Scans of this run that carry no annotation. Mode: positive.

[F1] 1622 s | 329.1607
strong (>30%): 95.078 312.227 313.244 327.275
medium (5-30%): 105.067 107.084 109.098 111.004 129.025 130.055 139.016 258.217 278.205 282.286 285.093 293.248 294.273 301.285

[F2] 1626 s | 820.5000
strong (>30%): 105.068 423.308 699.425 804.474
medium (5-30%): 106.091 129.011 273.088 329.160 371.202 376.225 403.254 419.358 420.211 421.302 425.207 700.407 803.456 805.496

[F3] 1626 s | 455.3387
strong (>30%): 291.230 315.176 441.321 453.326 455.344
medium (5-30%): 107.041 109.084 129.073 269.177 373.323 379.292 391.335 397.306 402.319 413.270 419.319 438.407 439.422

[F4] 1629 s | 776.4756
strong (>30%): 105.069 551.318 655.382 656.395 759.450 760.447 776.483
medium (5-30%): 106.072 133.079 313.171 329.196 373.226 417.228 478.293 552.332 605.558 657.363 761.460

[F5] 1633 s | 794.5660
strong (>30%): 605.552 606.553 794.563
medium (5-30%): 273.102 291.228 425.224 555.325 603.537 607.553 701.498 702.495 777.548 778.529
weak (<5%): 292.234 335.253 339.279 430.209 779.544

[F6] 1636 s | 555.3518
strong (>30%): 555.347
medium (5-30%): 371.235 539.406 553.294
weak (<5%): 283.222 301.267 313.273 314.273 372.209 403.232 420.289 508.359 540.395 541.418 552.270 552.456 552.554 553.397

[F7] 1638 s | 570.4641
strong (>30%): 371.228 553.438
medium (5-30%): 111.109 132.037 255.094 273.237 283.163 309.175 316.299 361.279 379.309 421.351 509.436 534.311 535.439 554.443 555.446 567.395

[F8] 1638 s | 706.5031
strong (>30%): 299.220 485.310 563.509 706.495
medium (5-30%): 291.230 373.184 425.205 431.232 555.381 564.506 565.494 613.430 671.406 672.402 689.461 690.474 703.542 704.558

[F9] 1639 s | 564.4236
strong (>30%): 305.250 306.250 404.245 407.287 544.393 561.425 562.381 562.515
medium (5-30%): 109.095 117.094 282.289 291.224 336.253 403.223 405.231 423.299 427.317 545.382

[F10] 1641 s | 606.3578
strong (>30%): 305.243 447.257 587.416 588.422 604.440
medium (5-30%): 121.062 133.083 283.268 291.227 306.256 349.275 359.207 403.225 409.225 410.228 448.259 449.273 589.416

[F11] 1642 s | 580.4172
strong (>30%): 96.036 120.042 301.126 309.200 311.253 416.339 425.214 577.429 578.584
medium (5-30%): 107.072 291.241 302.121 312.343 435.254 459.234 560.366 567.422 578.292

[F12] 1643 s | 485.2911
strong (>30%): 91.044 104.062 105.069 133.099 283.182 465.367 468.426 483.305
medium (5-30%): 92.049 109.064 327.289 335.212 446.459 450.426 466.370 469.438 470.323 482.518

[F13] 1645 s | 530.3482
strong (>30%): 133.100 337.200 485.285 486.306
medium (5-30%): 91.046 105.067 107.079 127.072 149.104 303.186 319.192 338.220 351.181 395.289 487.294 530.347
weak (<5%): 111.078 467.278

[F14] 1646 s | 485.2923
strong (>30%): 91.049 105.063 133.096
medium (5-30%): 92.055 99.035 103.048 104.056 107.079 109.057 111.076 283.168 314.149 333.200 337.187 465.376 482.544 483.312 483.513

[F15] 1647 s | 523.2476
strong (>30%): 523.246
medium (5-30%): 327.205 521.344
weak (<5%): 97.062 109.097 111.031 131.071 136.078 153.986 270.307 279.117 302.107 389.271 407.334 490.270 509.396 520.343 520.524

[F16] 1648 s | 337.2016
strong (>30%): 319.285 321.269
medium (5-30%): 89.044 95.083 133.089 151.094 285.346 293.275 320.285 337.198
weak (<5%): 107.075 278.159 292.185 301.228 303.286 319.152 319.827 335.165

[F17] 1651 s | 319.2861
strong (>30%): 92.045 95.074 105.070 107.077 109.115 151.108 270.290 271.189 273.932 284.216 286.213 288.192 289.227 301.270 303.219 317.285
medium (5-30%): 120.040 133.094

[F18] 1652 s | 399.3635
strong (>30%): 95.079 105.068 107.082 109.099 121.099 381.348
medium (5-30%): 91.049 93.062 113.094 119.081 123.113 135.116 271.242 273.262 299.273 329.299 341.318 382.353

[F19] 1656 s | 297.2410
strong (>30%): 95.076 108.988 109.088 110.048 121.096 278.222 281.213 282.278 283.258 284.810
medium (5-30%): 257.143 295.700

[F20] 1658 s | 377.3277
strong (>30%): 108.078 109.080 121.098 148.116 191.975 265.121 265.238 268.085 277.227 322.215 323.304 324.212 325.218 330.128 359.222 363.313 375.121 375.285

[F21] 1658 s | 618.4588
strong (>30%): 291.231 399.239 525.373 601.433 618.451
medium (5-30%): 287.235 292.232 311.255 317.255 321.238 335.253 359.202 381.229 400.235 526.378 598.457 602.431 615.496

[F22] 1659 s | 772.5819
strong (>30%): 772.575
medium (5-30%): 291.210 309.212 349.235 350.232 603.544 604.523 755.531 757.550
weak (<5%): 97.053 300.157 377.272 395.359 419.240 484.380 541.378 754.500 756.562

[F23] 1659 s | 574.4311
strong (>30%): 291.227 305.247 335.253 355.214 481.353 557.401 558.388
medium (5-30%): 287.232 297.249 315.177 317.244 331.265 337.227 356.216 499.350 571.351 571.498 572.529

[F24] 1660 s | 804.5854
strong (>30%): 804.581
medium (5-30%): 104.033 255.850 265.099 292.715 319.253 365.132 405.033 411.220 417.881 507.255 548.446 595.431 601.327 605.306 617.543 709.434 787.494

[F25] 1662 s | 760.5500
strong (>30%): 760.548
medium (5-30%): 103.031 561.310 562.307 758.542
weak (<5%): 106.080 352.196 357.160 395.339 423.303 424.303 429.258 511.392 515.287 552.409 570.405 743.545 744.539

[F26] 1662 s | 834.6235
strong (>30%): 635.386 636.401 834.616
medium (5-30%): 99.048 299.206 369.188 423.304 424.298 425.202 435.303 457.356 507.275 563.485 592.328 796.907 817.600 818.593 830.804

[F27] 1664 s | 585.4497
strong (>30%): 292.220 310.239 311.217 322.239 370.257 371.263 583.348 585.450
medium (5-30%): 96.035 98.048 304.230 323.239 352.254 353.245 385.206 551.478 567.468 570.387

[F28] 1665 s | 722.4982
strong (>30%): 310.236 370.259 585.445 586.447
medium (5-30%): 292.225 311.238 371.261 405.272 429.275 587.452 720.489
weak (<5%): 96.039 126.051 144.066 293.231 312.242 322.234 352.245

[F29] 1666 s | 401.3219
strong (>30%): 277.215 295.225 365.304
medium (5-30%): 95.080 105.068 113.089 278.219 296.226 347.293 366.307 399.311
weak (<5%): 91.050 107.084 119.088 147.111 259.208 279.217 281.217

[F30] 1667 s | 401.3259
strong (>30%): 277.217 295.226 365.305
medium (5-30%): 105.067 107.079 113.092 259.204 273.204 278.224 281.212 296.229 347.294 366.310
weak (<5%): 91.047 93.063 95.075 121.097 399.324

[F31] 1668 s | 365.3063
strong (>30%): 107.058 251.042 277.213 295.224
medium (5-30%): 103.028 106.065 109.131 119.082 252.044 259.215 260.130 267.236 273.084 281.060 293.209 305.223 315.212 346.289

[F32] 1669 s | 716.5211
strong (>30%): 716.520
medium (5-30%): 103.037 517.281 518.293
weak (<5%): 95.079 121.087 295.206 385.209 423.302 429.274 467.367 468.358 487.297 499.264 575.508 577.529 699.508 714.467

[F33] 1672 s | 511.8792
strong (>30%): 110.067 287.164 311.295 327.195 509.302 509.521
medium (5-30%): 91.053 268.295 288.101 301.161 339.275 345.206 385.282 425.315 457.348 459.395 466.438 495.412

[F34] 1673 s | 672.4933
strong (>30%): 473.260 672.491
medium (5-30%): 103.035 474.264
weak (<5%): 279.149 309.189 323.165 341.175 371.217 385.193 399.231 427.258 428.274 429.236 455.252 475.263 655.439 656.485

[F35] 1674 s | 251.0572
strong (>30%): 98.993 107.064 113.060 117.062 131.071 227.983
medium (5-30%): 231.835 232.009

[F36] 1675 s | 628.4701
strong (>30%): 429.233
medium (5-30%): 103.037 383.235 411.221 411.359 430.231
weak (<5%): 295.172 323.175 341.178 385.203 393.339 412.224 412.350 431.240 609.467 611.448 625.401 626.409

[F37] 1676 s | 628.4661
strong (>30%): 429.234 628.457
medium (5-30%): 103.037 383.222 411.355 430.234
weak (<5%): 279.138 309.180 323.170 341.173 385.221 411.229 412.368 431.236 609.453 611.457 625.390 626.398

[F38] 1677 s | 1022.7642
strong (>30%): 1022.755
medium (5-30%): 291.209 349.254 1005.715
weak (<5%): 115.068 116.071 117.085 295.234 407.306 465.325 483.332 524.371 581.396 640.445 697.632 712.486 910.621 1006.742

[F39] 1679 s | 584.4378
strong (>30%): 385.206 584.436
medium (5-30%): 103.036 339.204 367.199 386.206 552.385
weak (<5%): 133.089 287.262 323.186 340.201 341.194 375.326 413.262 567.432 568.451 582.357 582.617

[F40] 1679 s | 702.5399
strong (>30%): 503.302 702.531
medium (5-30%): 459.288 504.303 563.499 564.509 685.514
weak (<5%): 133.082 309.200 353.208 413.325 415.250 485.291 487.279 505.308 613.413 686.517 689.475

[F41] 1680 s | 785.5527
strong (>30%): 97.104 275.239 285.268 306.258 328.276 329.303 349.804 371.220 388.282 424.310 425.234 426.762 520.333 563.478 584.448 713.537 750.596 768.409

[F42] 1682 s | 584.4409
strong (>30%): 385.207
medium (5-30%): 103.037 339.200 367.192 386.208 584.440
weak (<5%): 133.085 279.142 280.149 283.177 297.165 340.201 341.180 368.199 387.216 567.407 582.357 582.583

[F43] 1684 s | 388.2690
strong (>30%): 97.056 115.075 125.091 371.271
medium (5-30%): 107.078 137.048 143.103 145.102 147.048 274.134 289.173 302.274 303.259 343.275 351.308 352.324 369.315 370.229

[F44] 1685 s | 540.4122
strong (>30%): 341.179
medium (5-30%): 103.034 295.175 323.169 342.181 538.590
weak (<5%): 133.084 279.143 296.181 297.147 313.170 314.179 315.237 324.173 343.184 487.405 523.412 537.567

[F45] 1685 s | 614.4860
strong (>30%): 415.253 614.478
medium (5-30%): 291.234 371.225 399.232 416.256 417.259 525.380 597.461 598.457 601.429
weak (<5%): 279.147 309.203 313.216 327.200 335.251 353.224 379.279

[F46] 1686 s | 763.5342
strong (>30%): 747.512 760.570 761.570 763.527
medium (5-30%): 107.089 133.082 291.214 295.686 327.204 329.302 378.245 413.296 487.276 577.528 578.522 613.428 614.424 760.820

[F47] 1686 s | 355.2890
strong (>30%): 100.065 263.229 337.269
medium (5-30%): 91.046 95.074 99.086 106.058 107.093 111.113 117.075 123.113 265.231 281.286 301.284 324.314 338.313 339.197 353.221

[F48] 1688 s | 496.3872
strong (>30%): 297.151
medium (5-30%): 103.036 279.143 298.158
weak (<5%): 104.034 131.067 133.089 269.136 280.131 298.256 299.159 331.186 443.306 463.425 479.373 480.405 493.398 494.328

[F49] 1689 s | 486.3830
strong (>30%): 305.246 466.459 467.463 469.349
medium (5-30%): 105.061 133.084 261.215 289.193 291.230 306.246 311.187 315.184 329.194 335.261 448.457 451.325 470.319 484.457

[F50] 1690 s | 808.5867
strong (>30%): 107.110 133.100 309.186 335.256 349.210 364.802 377.255 409.303 423.313 457.063 512.376 600.398 619.551 657.468 658.459 791.550 792.532 793.621

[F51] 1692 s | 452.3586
strong (>30%): 103.036
medium (5-30%): 104.037 107.082 131.078 133.084 253.127 301.273 359.291 373.302 379.348 383.281 391.330 401.299 417.310 419.316 435.352 450.377 450.486

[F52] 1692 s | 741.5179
strong (>30%): 133.091 285.283 309.190 327.759 329.306 575.495 738.460 739.562 741.518
medium (5-30%): 305.752 317.705 336.174 349.752 353.227 397.231 551.490 603.549 722.487

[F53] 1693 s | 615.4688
strong (>30%): 415.254
medium (5-30%): 133.078 291.226 313.201 371.222 399.242 416.256 525.375 597.448 601.428
weak (<5%): 273.216 317.245 331.253 349.265 417.258 543.373 598.443 602.426

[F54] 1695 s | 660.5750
strong (>30%): 380.331 660.566
medium (5-30%): 291.232 381.334 443.263 459.281 569.406 645.453 646.458 658.512
weak (<5%): 98.091 335.263 382.337 460.287 523.456 570.407 587.420 641.465

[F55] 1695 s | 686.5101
strong (>30%): 255.228 669.482 686.500
medium (5-30%): 256.231 299.265 353.214 357.147 373.124 387.288 388.322 503.303 547.453 549.476 670.474 671.463 672.492 683.433 684.467

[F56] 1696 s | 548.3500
strong (>30%): 288.158 306.169 307.170
medium (5-30%): 93.058 107.087 243.185 270.160 271.147 308.171 391.299 531.295 545.448 546.372
weak (<5%): 105.061 373.308 398.260 513.315 530.317

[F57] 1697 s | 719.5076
strong (>30%): 133.088 285.270 310.234 329.298 335.252 370.256 443.278 569.405 585.441 703.496 704.506 711.480 716.463 717.527 719.509
medium (5-30%): 274.180 295.692 309.191

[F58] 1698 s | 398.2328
strong (>30%): 398.234
medium (5-30%): 149.021 266.084 295.233 296.120 357.146 365.319 396.315 396.445
weak (<5%): 98.093 121.045 268.099 305.228 311.290 344.145 345.311 363.310 364.343

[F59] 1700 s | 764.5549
strong (>30%): 764.552
medium (5-30%): 291.228 613.438 614.418 747.517 748.535
weak (<5%): 279.170 323.191 335.256 423.309 467.317 487.297 573.421 577.520 671.463 672.457 761.587 762.553

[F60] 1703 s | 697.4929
strong (>30%): 133.083 285.281 309.186 327.758 329.295 330.298 353.232 689.472 697.487
medium (5-30%): 117.093 286.285 305.737 333.186 349.769 397.252 485.294 679.534 695.512

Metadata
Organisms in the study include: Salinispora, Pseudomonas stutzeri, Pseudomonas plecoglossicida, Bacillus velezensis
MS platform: micrOTOF-Q II
Preparation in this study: Cultivation in A1 liquid medium, ethyl acetate extraction, LC-MS on micrOTOF-Q II.
Material: culture extract
Extract: ethyl acetate
Medium: A1 liquid medium
Title: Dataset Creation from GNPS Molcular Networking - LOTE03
